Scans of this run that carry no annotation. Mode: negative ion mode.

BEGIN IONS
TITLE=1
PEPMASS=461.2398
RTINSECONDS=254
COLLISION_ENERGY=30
204.1556 100
END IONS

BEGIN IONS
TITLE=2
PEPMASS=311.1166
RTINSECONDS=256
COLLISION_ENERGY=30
249.1128 100
END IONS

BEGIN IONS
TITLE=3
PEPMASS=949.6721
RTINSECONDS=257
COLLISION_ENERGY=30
903.6678 100
949.6743 14
END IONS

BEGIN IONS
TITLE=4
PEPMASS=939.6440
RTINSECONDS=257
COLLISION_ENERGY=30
462.3751 1
903.6688 4
939.6426 100
END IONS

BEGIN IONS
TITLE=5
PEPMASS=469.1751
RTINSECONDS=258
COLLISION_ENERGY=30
111.0444 17
155.0347 14
161.0244 14
173.0455 100
215.1662 70
265.0541 8
295.1237 17
337.1353 13
389.2159 33
451.1663 24
469.1691 12
END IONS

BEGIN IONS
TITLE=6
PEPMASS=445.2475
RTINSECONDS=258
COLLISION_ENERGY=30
145.7505 30
330.2390 100
END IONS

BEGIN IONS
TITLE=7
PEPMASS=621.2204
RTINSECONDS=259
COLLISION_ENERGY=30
133.0287 7
135.0448 4
161.0242 80
179.0346 13
373.2616 5
535.2562 5
577.2314 25
577.2651 100
END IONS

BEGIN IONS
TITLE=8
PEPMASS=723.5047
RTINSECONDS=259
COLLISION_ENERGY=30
677.4977 100
END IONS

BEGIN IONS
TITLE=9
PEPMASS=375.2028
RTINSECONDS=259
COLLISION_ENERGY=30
195.1359 100
END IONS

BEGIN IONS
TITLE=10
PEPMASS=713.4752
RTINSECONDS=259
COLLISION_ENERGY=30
179.0367 3
470.3310 2
550.3249 5
551.3340 7
713.4752 100
END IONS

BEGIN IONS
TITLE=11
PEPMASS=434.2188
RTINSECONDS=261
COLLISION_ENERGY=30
147.0445 35
163.9428 4
164.0727 100
164.1415 4
164.1531 5
206.0823 57
356.1901 6
374.1989 8
END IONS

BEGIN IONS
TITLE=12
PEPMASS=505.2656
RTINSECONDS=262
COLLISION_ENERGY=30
223.1347 100
END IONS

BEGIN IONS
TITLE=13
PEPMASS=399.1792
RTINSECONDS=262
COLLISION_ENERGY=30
199.1335 100
END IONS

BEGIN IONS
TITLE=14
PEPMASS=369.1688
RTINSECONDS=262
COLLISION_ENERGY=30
155.1432 9
183.1388 6
201.1494 100
END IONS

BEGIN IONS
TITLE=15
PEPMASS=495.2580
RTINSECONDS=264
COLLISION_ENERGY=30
161.0212 55
453.2455 37
495.2609 100
END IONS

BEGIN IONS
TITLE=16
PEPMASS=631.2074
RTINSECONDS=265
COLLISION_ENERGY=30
161.0228 20
173.0450 38
389.2198 100
451.1614 23
469.1750 23
613.1982 14
631.2088 79
END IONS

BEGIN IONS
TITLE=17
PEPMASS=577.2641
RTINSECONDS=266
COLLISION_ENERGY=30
133.0286 15
161.0241 100
179.0341 17
531.2773 11
577.2665 82
END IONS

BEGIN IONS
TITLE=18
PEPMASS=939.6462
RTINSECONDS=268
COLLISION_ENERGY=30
731.2431 2
939.6441 100
END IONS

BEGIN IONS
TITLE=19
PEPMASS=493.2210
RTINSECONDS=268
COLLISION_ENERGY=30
161.0236 100
180.0659 43
181.0705 26
END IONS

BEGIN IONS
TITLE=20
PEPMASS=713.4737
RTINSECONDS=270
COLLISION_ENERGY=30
427.0593 9
713.4775 100
END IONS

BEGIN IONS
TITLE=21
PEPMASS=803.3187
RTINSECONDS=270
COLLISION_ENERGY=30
771.2903 100
803.3163 19
END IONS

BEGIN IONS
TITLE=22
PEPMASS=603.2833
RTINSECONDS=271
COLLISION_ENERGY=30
161.0249 55
603.2801 100
END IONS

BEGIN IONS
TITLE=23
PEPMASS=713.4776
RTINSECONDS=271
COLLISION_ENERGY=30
536.4114 3
677.5044 9
713.4755 100
END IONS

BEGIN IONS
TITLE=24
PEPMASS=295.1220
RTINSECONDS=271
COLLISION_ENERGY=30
215.1646 100
END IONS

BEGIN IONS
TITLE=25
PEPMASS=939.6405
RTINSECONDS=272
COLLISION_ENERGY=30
939.6445 100
END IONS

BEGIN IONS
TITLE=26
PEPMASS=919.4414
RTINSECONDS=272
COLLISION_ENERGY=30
587.4329 3
919.4403 100
END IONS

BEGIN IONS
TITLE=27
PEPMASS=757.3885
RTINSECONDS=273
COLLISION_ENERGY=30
593.3187 15
739.3869 6
757.3878 100
END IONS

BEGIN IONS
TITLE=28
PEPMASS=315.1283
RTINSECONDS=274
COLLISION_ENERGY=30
127.7491 6
151.0057 27
315.1284 100
END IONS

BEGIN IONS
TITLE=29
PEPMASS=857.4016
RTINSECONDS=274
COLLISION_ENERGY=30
857.4044 100
END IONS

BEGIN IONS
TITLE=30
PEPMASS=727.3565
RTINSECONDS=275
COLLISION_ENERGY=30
243.1251 27
727.3540 100
END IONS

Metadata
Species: Ipomoea batatas
Mass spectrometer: Shimadzu LCMS-9030
Extract: 80% methanol
Strain: Jane
Method: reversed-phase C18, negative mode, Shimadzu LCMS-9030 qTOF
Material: leaves
This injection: number: 3
Dataset: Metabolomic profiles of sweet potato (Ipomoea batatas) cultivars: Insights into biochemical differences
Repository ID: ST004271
